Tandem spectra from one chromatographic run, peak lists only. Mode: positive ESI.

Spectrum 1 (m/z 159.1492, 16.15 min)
moz 55.0544; abundance 264 / moz 60.0811; abundance 192 / moz 70.0649; abundance 26 / moz 71.0491; abundance 26 / moz 72.0445; abundance 82 / moz 72.0806; abundance 117 / moz 83.0492; abundance 999 / moz 86.0838; abundance 47 / moz 86.0961; abundance 140 / moz 98.0960; abundance 57 / moz 100.0754; abundance 785 / moz 115.1233; abundance 21 / moz 142.1235; abundance 60 / moz 159.1497; abundance 340

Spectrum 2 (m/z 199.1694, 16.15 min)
moz 53.0023; abundance 72 / moz 55.0544; abundance 110 / moz 69.0700; abundance 999 / moz 74.0964; abundance 24 / moz 83.0851; abundance 23 / moz 111.1164; abundance 597

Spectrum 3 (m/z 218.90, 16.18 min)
moz 51.0432; abundance 54 / moz 84.0809; abundance 155 / moz 124.1024; abundance 75 / moz 144.9268; abundance 999 / moz 160.9009; abundance 120

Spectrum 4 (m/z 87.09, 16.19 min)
moz 53.0390; abundance 109 / moz 58.0655; abundance 64 / moz 70.0650; abundance 999 / moz 87.0919; abundance 141

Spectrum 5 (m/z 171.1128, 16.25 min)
moz 55.0546; abundance 103 / moz 56.0497; abundance 27 / moz 57.0573; abundance 47 / moz 72.0446; abundance 253 / moz 72.0804; abundance 34 / moz 72.0955; abundance 22 / moz 83.0851; abundance 25 / moz 84.0809; abundance 131 / moz 89.0707; abundance 107 / moz 97.9322; abundance 22 / moz 100.1124; abundance 30 / moz 108.0804; abundance 92 / moz 111.0919; abundance 138 / moz 112.1117; abundance 27 / moz 125.1075; abundance 999 / moz 130.0867; abundance 35 / moz 171.1132; abundance 829

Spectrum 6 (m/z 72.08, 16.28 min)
moz 53.0389; abundance 7 / moz 55.0547; abundance 225 / moz 56.0497; abundance 11 / moz 57.0578; abundance 106 / moz 72.0810; abundance 999

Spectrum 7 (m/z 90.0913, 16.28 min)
moz 55.0543; abundance 36 / moz 70.0649; abundance 104 / moz 72.0810; abundance 999 / moz 90.0912; abundance 448

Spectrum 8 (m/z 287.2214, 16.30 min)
moz 53.0026; abundance 68 / moz 55.0546; abundance 183 / moz 57.0704; abundance 33 / moz 69.0700; abundance 999 / moz 83.0858; abundance 33 / moz 111.1173; abundance 811 / moz 150.1125; abundance 31

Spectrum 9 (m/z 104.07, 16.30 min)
moz 58.0656; abundance 999 / moz 60.0809; abundance 285 / moz 62.9819; abundance 68 / moz 104.0701; abundance 228

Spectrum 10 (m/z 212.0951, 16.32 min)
moz 53.0023; abundance 21 / moz 58.0656; abundance 158 / moz 59.0493; abundance 25 / moz 70.0649; abundance 18 / moz 72.0806; abundance 115 / moz 86.0967; abundance 7 / moz 88.0752; abundance 36 / moz 90.0914; abundance 72 / moz 123.0109; abundance 126 / moz 141.0210; abundance 10 / moz 168.0684; abundance 36 / moz 212.0959; abundance 999

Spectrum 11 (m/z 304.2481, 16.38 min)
moz 53.0024; abundance 53 / moz 55.0543; abundance 90 / moz 69.0700; abundance 719 / moz 83.0851; abundance 30 / moz 111.1164; abundance 999 / moz 199.1685; abundance 125

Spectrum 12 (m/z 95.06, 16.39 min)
moz 53.9977; abundance 999 / moz 54.0342; abundance 560 / moz 68.0496; abundance 113 / moz 95.0600; abundance 757

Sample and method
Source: Homo sapiens
Instrument: Q Exactive
Preparation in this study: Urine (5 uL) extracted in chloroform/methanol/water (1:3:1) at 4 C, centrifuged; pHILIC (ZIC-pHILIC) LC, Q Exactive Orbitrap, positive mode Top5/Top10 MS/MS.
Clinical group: resistant hypertension patients
Material: urine
Smoking: ExSmoker
Method: pHILIC, Q Exactive, positive mode MS/MS
Extract: chloroform/methanol/water (1:3:1)
Project: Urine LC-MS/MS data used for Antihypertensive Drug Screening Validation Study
